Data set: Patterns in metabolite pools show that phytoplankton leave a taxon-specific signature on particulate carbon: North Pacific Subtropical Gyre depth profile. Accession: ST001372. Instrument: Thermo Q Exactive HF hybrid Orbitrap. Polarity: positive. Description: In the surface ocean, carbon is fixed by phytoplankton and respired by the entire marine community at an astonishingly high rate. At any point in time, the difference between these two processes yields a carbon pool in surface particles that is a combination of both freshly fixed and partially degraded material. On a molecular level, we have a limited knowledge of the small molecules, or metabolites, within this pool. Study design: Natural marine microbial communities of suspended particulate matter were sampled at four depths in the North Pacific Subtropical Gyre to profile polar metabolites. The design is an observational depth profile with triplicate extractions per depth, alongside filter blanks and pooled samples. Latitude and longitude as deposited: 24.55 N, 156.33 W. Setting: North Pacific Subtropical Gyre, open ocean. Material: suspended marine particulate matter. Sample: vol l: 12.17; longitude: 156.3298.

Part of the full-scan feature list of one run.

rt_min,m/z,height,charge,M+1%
0.96,348.747,7.5e4,-,-
0.96,291.831,6.2e4,-,-
0.97,160.982,2.0e5,-,-
0.97,236.149,1.4e5,-,-
0.97,171.993,1.3e5,-,-
0.97,193.132,7.5e4,-,-
0.97,296.780,6.1e4,-,-
0.97,192.882,5.9e4,-,-
0.97,198.011,1.1e5,-,-
0.97,177.051,1.1e5,-,-
0.97,221.041,9.0e4,-,-
0.97,430.697,8.0e4,-,-
0.97,192.102,7.9e4,-,-
0.97,162.002,5.6e4,-,-
0.98,184.030,6.8e5,-,-
0.98,123.044,5.8e5,-,-
0.98,119.050,2.6e5,-,-
0.98,147.044,2.3e5,-,-
0.98,226.045,1.9e5,-,-
0.98,91.055,1.8e5,-,-
0.98,250.056,1.1e5,-,-
0.98,284.004,1.0e5,-,-
0.98,214.943,1.0e5,-,-
0.98,291.083,9.9e4,-,-
0.98,235.170,8.3e4,-,-
0.98,194.879,7.2e4,-,-
0.98,143.011,6.7e4,-,-
0.98,247.129,3.3e5,-,-
0.98,183.034,1.8e5,-,-
0.98,216.094,1.3e5,-,-
0.98,137.060,7.2e4,-,-
0.98,267.918,7.1e4,-,-
0.98,121.065,6.7e4,-,-
0.99,194.140,2.7e5,-,-
0.99,196.134,1.1e5,-,-
0.99,200.038,9.8e4,-,-
0.99,410.700,6.6e4,-,-
0.99,224.971,5.3e4,-,-
0.99,186.149,5.0e4,-,-
0.99,181.122,4.9e4,-,-
